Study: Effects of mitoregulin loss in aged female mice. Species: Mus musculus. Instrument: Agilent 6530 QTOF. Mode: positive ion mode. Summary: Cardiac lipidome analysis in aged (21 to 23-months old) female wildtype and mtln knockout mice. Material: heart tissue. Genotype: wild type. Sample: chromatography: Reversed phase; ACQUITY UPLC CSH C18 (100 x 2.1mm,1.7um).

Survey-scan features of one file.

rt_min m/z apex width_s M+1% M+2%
10.12 803.692 3.3e3 9 - -
10.13 798.679 1.8e3 5 - -
10.14 303.129 6.7e3 20 15 -
10.14 918.691 2.3e3 10 - -
10.14 662.606 2.1e3 8 56 28
10.14 318.149 1.8e3 19 - -
10.16 227.205 2.2e3 47 - -
10.17 820.666 3.4e3 10 50 20
10.18 695.557 2.2e3 6 58 -
10.19 832.239 2.2e3 6 - -
10.19 833.241 1.9e3 6 78 49
10.19 619.428 1.9e3 8 60 -
10.21 811.595 2.1e3 6 - -
10.23 811.068 2.5e3 6 21 -
10.23 810.064 2.5e3 6 - -
10.23 540.379 1.8e3 9 92 -
10.24 656.596 1.8e4 7 47 11
10.24 634.614 1.1e4 7 44 13
10.24 818.695 8.6e3 7 - -
10.24 721.717 4.7e3 7 51 20
10.24 672.570 3.5e3 7 46 22
10.24 819.677 2.4e3 9 - -
10.24 922.664 2.0e3 7 55 -
10.24 840.679 1.8e3 6 - -
10.24 540.375 1.7e3 7 96 -
10.25 905.670 4.5e3 7 63 22
10.25 821.705 4.0e3 7 52 -
10.25 853.658 3.9e3 6 51 -
10.25 838.185 3.1e3 4 28 -
10.25 735.735 3.1e3 7 66 18
10.25 987.578 2.2e3 7 60 20
10.25 616.600 1.7e3 8 - -
10.32 1216.063 2.3e3 4 91 35
10.33 619.527 1.2e4 6 41 -
10.33 635.501 4.8e3 4 41 -
10.36 614.572 6.8e3 4 40 -
10.36 579.535 2.1e3 4 - -
10.37 806.571 1.1e4 16 50 20
10.37 835.610 7.9e3 16 48 -
10.37 640.589 6.2e3 7 52 -
10.37 844.680 5.2e3 14 53 -
10.37 888.534 5.1e3 6 86 53
10.37 792.560 5.0e3 14 50 -
10.37 871.509 3.2e3 4 88 -
10.37 811.609 2.5e3 6 - -
10.37 876.653 2.4e3 3 - -
10.37 502.319 2.4e3 5 - -
10.37 734.569 2.2e3 2 - -
10.37 478.389 2.1e3 55 33 -
10.37 841.714 1.9e3 3 - -
10.38 239.149 1.4e4 378 - -
10.38 894.696 3.9e3 5 63 -
10.40 893.490 4.7e3 6 79 49
10.42 666.608 3.6e3 11 - -
10.43 650.882 1.0e4 5 - -
10.43 330.336 2.6e3 24 - -
10.43 773.355 2.4e3 18 - -
10.44 194.117 4.8e3 21 - -
10.44 840.687 3.3e3 5 83 -
10.47 288.290 1.5e4 68 22 -
10.49 749.548 6.6e3 6 - -
10.49 814.679 3.7e3 3 - -
10.49 654.641 2.4e3 7 - -
10.49 778.594 2.3e3 6 - -
10.49 358.367 2.2e3 18 - -
10.50 735.735 1.6e4 6 51 15
10.50 749.750 1.5e4 6 55 16
10.50 727.568 4.0e3 6 65 -
10.50 786.609 2.3e3 6 - -
10.51 870.695 1.1e4 6 54 -
10.51 630.620 6.7e3 6 59 -
10.51 787.657 2.8e3 6 - -
10.51 782.571 2.7e3 7 - -
10.51 793.564 2.4e3 6 - -
10.51 760.590 2.4e3 7 - -
10.52 670.612 1.8e4 8 - -
10.52 812.697 1.4e4 6 59 -
10.52 818.717 7.5e3 6 33 -
10.52 836.618 3.4e3 11 - -
10.52 808.582 2.7e3 8 - -
10.52 811.605 2.7e3 3 - -
10.52 356.351 2.3e3 23 - -
10.52 672.617 2.3e3 14 - -
10.52 476.321 1.6e3 8 - -
10.53 723.735 2.1e4 7 55 14
10.53 604.604 1.2e4 6 45 16
10.53 852.649 2.8e3 7 55 -
10.53 681.485 2.6e3 24 - -
10.53 664.457 2.2e3 13 - -
10.55 628.622 2.5e3 6 - -
10.55 695.706 2.3e3 6 - -
10.56 660.571 6.4e3 6 51 23
10.56 113.107 1.7e3 57 - -
10.58 222.112 3.0e3 66 - -
10.61 1210.839 2.6e3 6 93 41
10.62 1126.747 4.0e3 6 74 36
10.62 1196.822 3.8e3 6 80 39
10.65 671.614 9.0e3 8 - -
10.65 829.713 6.8e3 16 57 -
10.65 686.585 2.7e3 13 59 22
